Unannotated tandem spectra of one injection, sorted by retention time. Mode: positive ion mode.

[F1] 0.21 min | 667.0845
175.792 5
214.923 5
219.912 4
228.994 5
250.940 4
271.993 4
318.874 4
331.957 8
344.876 9
349.024 5
362.888 10
380.900 9
422.825 5
458.846 15
459.856 6
460.892 7
466.848 4
474.839 19
475.839 6
478.879 4
480.836 4
492.853 18
510.852 6
533.981 5
539.992 5
564.851 5
576.825 4
578.790 6
588.818 6
590.803 5
590.855 8
604.800 6
606.811 9
616.813 4
622.025 100
623.036 29

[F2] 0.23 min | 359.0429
96.921 1
98.918 3
112.894 1
120.002 1
132.000 2
172.000 2
175.045 1
177.064 2
177.958 1
180.906 1
182.940 1
196.874 1
198.981 1
199.990 6
203.074 1
203.993 1
204.023 3
205.023 1
211.049 2
226.007 1
240.966 1
241.015 2
255.032 3
257.049 4
269.049 18
270.052 3
283.038 1
287.052 3
288.923 4
297.042 1
301.035 5
302.035 2
315.054 3
323.022 1
342.056 1
359.043 100

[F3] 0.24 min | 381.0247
80.946 13
130.013 3
134.015 2
196.862 3
198.858 4
199.988 4
200.914 3
202.776 2
202.992 2
203.051 100
204.028 2
204.054 3
216.895 3
222.059 2
226.005 2
243.784 2
255.036 5
277.013 3
292.908 2
323.016 8
323.063 2
335.026 2
337.039 9
338.034 2
354.977 2
381.025 77

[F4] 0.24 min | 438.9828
80.949 4
199.992 3
253.025 4
256.825 5
335.036 2
381.020 21
390.981 4
396.987 6
403.008 100
404.009 13

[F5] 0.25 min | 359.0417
96.922 1
132.008 1
134.015 1
138.052 1
164.026 1
175.047 1
176.008 1
178.932 1
189.073 1
199.988 3
200.990 1
203.050 2
203.076 1
204.025 2
226.002 1
237.027 1
238.056 1
243.035 3
253.064 1
255.031 5
256.036 1
257.045 1
269.046 19
270.049 4
271.061 2
273.042 1
275.060 1
287.060 3
299.017 1
301.037 5
302.039 1
315.053 5
333.759 1
341.037 1
356.998 1
359.042 100

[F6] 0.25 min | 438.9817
80.945 16
140.902 3
154.968 3
160.018 2
164.929 5
198.865 5
203.052 4
207.013 3
226.788 2
254.815 2
293.994 3
294.096 2
363.207 3
381.023 26
382.034 4
390.984 4
396.998 5
403.006 100
404.011 8
421.013 4

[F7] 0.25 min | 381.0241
80.949 3
82.941 5
116.961 2
135.004 5
164.909 2
164.934 5
186.988 2
191.041 2
191.076 2
192.014 3
198.862 6
199.990 7
202.990 4
203.052 100
204.055 4
206.895 3
209.027 3
214.890 6
216.949 2
217.997 3
221.057 4
226.009 4
232.912 2
255.031 3
260.918 2
262.097 2
266.796 2
274.922 3
274.975 3
282.937 2
297.033 3
323.017 7
332.988 3
335.014 8
338.946 2
381.024 66

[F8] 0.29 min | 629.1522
204.024 2
279.055 3
315.080 13
337.062 100
338.066 14
339.067 3
629.152 6

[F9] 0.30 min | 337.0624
132.004 3
133.008 1
138.052 3
146.019 1
160.033 1
164.030 1
175.045 2
178.011 4
189.055 1
203.076 5
204.025 13
205.030 1
217.059 2
221.056 1
221.088 2
229.057 1
233.051 3
235.071 1
247.065 5
249.088 1
261.048 1
265.063 1
275.060 1
279.057 12
280.061 1
291.063 1
293.070 1
337.063 100

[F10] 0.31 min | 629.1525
315.081 12
337.062 100
338.066 12
629.151 8

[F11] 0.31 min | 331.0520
124.008 1
130.009 2
144.035 2
164.002 2
165.037 2
181.064 2
183.044 3
184.979 2
198.022 2
199.072 4
201.057 3
207.041 3
209.057 1
213.052 2
215.029 2
217.085 3
223.034 1
225.055 8
231.063 2
237.070 2
243.002 2
243.072 5
261.078 3
263.078 1
269.011 1
269.045 6
270.044 1
287.056 15
288.027 1
288.060 2
305.067 14
306.075 1
323.078 1
329.098 2
329.140 1
331.054 100

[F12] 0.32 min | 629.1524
315.081 13
337.062 100
338.066 11
339.071 2
629.154 7

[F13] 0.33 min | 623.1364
225.055 4
227.922 2
243.063 2
247.937 3
269.042 2
287.055 10
305.070 5
331.049 100
332.052 14
333.048 5
337.059 6
349.057 7
477.989 6
540.005 10
541.015 3
558.020 3
623.136 31

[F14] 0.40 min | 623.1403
225.056 6
245.938 4
287.055 8
305.067 4
331.048 100
332.050 6
349.058 17
393.971 9
415.976 5
455.989 9
475.990 5
477.990 8
540.005 45
541.018 5
558.017 12
623.134 45

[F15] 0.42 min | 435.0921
123.088 4
129.996 5
132.104 5
142.953 5
160.057 4
181.068 5
205.056 4
225.055 4
237.006 5
243.015 5
251.033 6
261.078 8
269.039 9
270.049 5
283.170 5
287.053 21
301.117 3
305.062 12
306.070 3
315.079 16
316.031 2
319.158 3
330.833 4
330.992 3
331.046 100
332.049 14
333.053 5
335.053 5
337.063 9
337.164 3
342.016 3
346.933 4
349.053 17
350.059 3
393.999 3
423.733 3

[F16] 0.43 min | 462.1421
130.084 4
160.057 6
217.086 6
225.060 6
243.062 6
258.056 7
261.072 7
262.074 12
269.045 10
271.025 8
273.032 4
283.077 7
287.012 5
287.058 13
292.096 10
302.090 5
304.902 4
305.069 18
306.194 3
307.275 3
315.066 5
330.996 4
331.047 100
333.055 6
349.058 26
355.022 4
357.018 10
359.044 11
360.053 5
402.998 7
421.988 7

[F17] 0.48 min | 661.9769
196.869 10
255.061 11
255.983 8
267.945 8
269.932 8
296.967 8
308.985 7
315.081 100
316.082 56
329.956 11
375.015 31
384.962 8
388.020 11
389.975 11
393.963 9
432.033 12
463.067 10
475.994 11
478.995 17
480.043 10
501.135 7
503.006 16
503.063 11
512.949 7
530.970 10
532.044 8
545.874 8
546.060 11
556.056 10
559.037 8
563.014 7
578.046 8
621.956 13
622.024 69
623.041 11
659.978 18

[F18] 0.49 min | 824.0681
203.055 57
315.079 41
316.077 11
331.044 10
359.038 10
377.918 9
445.976 11
473.979 6
502.959 8
529.027 9
543.875 7
558.005 9
644.010 100
645.017 6
646.012 13
651.135 13
656.917 10
674.119 6
681.347 11
689.077 8
691.068 11
711.960 9
728.097 8
736.059 7
754.975 5
756.990 9
770.803 7
787.151 9

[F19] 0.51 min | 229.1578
142.996 60
162.038 100
185.985 45
207.013 58
224.957 76

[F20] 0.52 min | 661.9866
285.951 6
299.027 7
309.037 15
315.076 47
316.063 11
331.045 13
333.960 10
337.068 9
375.015 9
376.959 4
393.973 6
403.010 7
404.006 10
406.857 6
411.494 5
415.961 10
422.970 6
429.006 9
440.074 10
448.940 8
459.275 7
479.001 18
479.531 10
488.933 9
500.948 8
517.925 8
523.493 6
524.966 5
544.036 10
546.075 7
621.975 6
622.028 100
640.004 6
659.982 58
660.038 9

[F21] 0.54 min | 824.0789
200.059 6
203.051 13
214.065 8
274.228 3
315.079 19
316.087 6
340.055 7
350.026 6
375.006 5
381.030 8
454.967 6
457.144 5
511.000 4
582.972 4
629.022 3
633.920 5
644.014 100
645.025 10
645.122 10
647.089 4
652.873 5
706.086 5
717.076 7
724.834 4
728.046 4
733.890 8
739.365 4
749.420 5
757.071 7
808.936 6

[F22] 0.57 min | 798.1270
160.078 87
177.104 100
178.046 7
203.052 13
315.083 15
317.055 4
377.966 5
459.934 6
500.976 4
502.945 9
554.977 5
610.038 5
620.939 5
622.026 20
623.031 7
630.626 5
638.517 5
642.060 7
664.135 5
668.145 4
683.011 11
683.115 6
739.061 5
742.044 12
761.039 4
776.659 5
794.984 5

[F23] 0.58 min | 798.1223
122.871 9
160.077 100
177.102 78
178.106 10
179.107 6
315.066 5
390.987 9
396.974 9
476.954 7
505.892 6
544.906 5
555.997 10
584.903 5
614.892 7
622.023 31
623.045 11
651.138 5
655.981 6
683.957 12
698.124 9
705.065 8
721.898 6
736.130 9
782.047 8

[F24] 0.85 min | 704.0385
86.094 7
134.016 8
149.019 9
426.826 7
436.026 6
485.335 6
507.431 9
518.313 5
523.919 4
525.013 4
536.820 6
560.902 5
569.680 7
581.444 9
584.707 9
640.386 6
640.793 5
643.915 7
644.012 100
645.004 13
646.006 13
648.061 4
685.984 5

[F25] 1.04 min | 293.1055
114.053 12
132.065 34
133.066 9
160.062 100
161.069 6
162.064 4
189.003 5
209.952 7
291.229 5

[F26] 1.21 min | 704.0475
149.016 5
170.892 6
395.019 7
398.924 6
460.756 5
466.773 4
474.881 6
484.752 4
488.893 5
564.848 5
569.699 5
576.039 4
577.927 6
602.017 7
643.798 5
644.010 100
644.144 7
645.013 40
645.460 6
645.826 8
646.012 5
685.975 9

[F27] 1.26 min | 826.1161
188.069 13
189.080 4
203.047 5
205.097 28
206.099 4
212.915 3
227.077 6
249.061 7
260.942 8
354.946 4
499.941 7
526.906 4
530.983 4
590.850 4
612.849 5
622.034 100
622.971 6
623.032 21
624.036 7
639.832 8
644.009 21
645.027 7
700.309 6
715.874 4
718.034 5
732.484 7
734.947 3
755.171 4
762.717 3
771.824 7
774.871 4
776.027 6
779.375 4
787.934 3

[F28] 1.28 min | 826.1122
118.064 5
146.060 6
188.070 13
189.073 5
203.024 5
203.054 7
205.097 10
207.100 8
227.085 6
249.976 5
321.311 3
359.178 3
440.976 4
469.106 6
489.017 5
518.773 4
522.856 3
546.075 3
570.976 5
586.991 4
610.931 5
621.952 4
622.029 100
622.969 3
623.030 19
639.387 3
640.840 4
643.921 5
644.019 16
645.017 5
659.856 5
692.953 6
711.027 5
713.731 3
732.889 3
734.681 3

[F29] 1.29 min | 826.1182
188.074 16
205.099 29
206.105 6
219.151 4
227.083 3
249.056 2
489.007 3
539.990 4
550.310 4
595.486 7
619.518 4
622.029 100
623.041 9
624.025 3
643.968 3
644.015 13
670.347 4
718.340 3
739.033 3
747.003 4
764.881 2
774.867 3

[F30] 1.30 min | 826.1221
132.083 4
146.061 5
188.071 17
203.059 9
205.013 4
205.099 29
206.103 4
208.927 3
251.066 2
418.033 3
475.996 4
477.988 4
496.910 3
524.915 3
611.023 2
622.032 100
623.039 14
624.026 3
625.042 4
626.959 2
634.050 3
643.028 4
644.000 19
674.717 5
677.918 3
698.145 3
722.976 3
765.017 3
766.017 4
767.005 2
767.101 6
767.311 2
767.917 4
782.953 4
787.027 3
822.120 4

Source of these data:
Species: Homo sapiens
Acquired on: maXis
Preparation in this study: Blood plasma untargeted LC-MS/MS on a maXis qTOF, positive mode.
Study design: Human blood plasma was collected over time after a dose of probe drugs (omeprazole, dextromethorphan, caffeine, midazolam) before and after antibiotic treatment to test how the gut microbiome affects drug metabolism. The data also serve to test ion identity networking.
Sample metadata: clinical group: before antibiotics; treatment: probe drugs (omeprazole, dextromethorphan, caffeine, midazolam); material: blood plasma; time: 030 min after dosing; method: LC-MS/MS positive mode maXis
Study: INN - Drug Metabolism Blood
Repository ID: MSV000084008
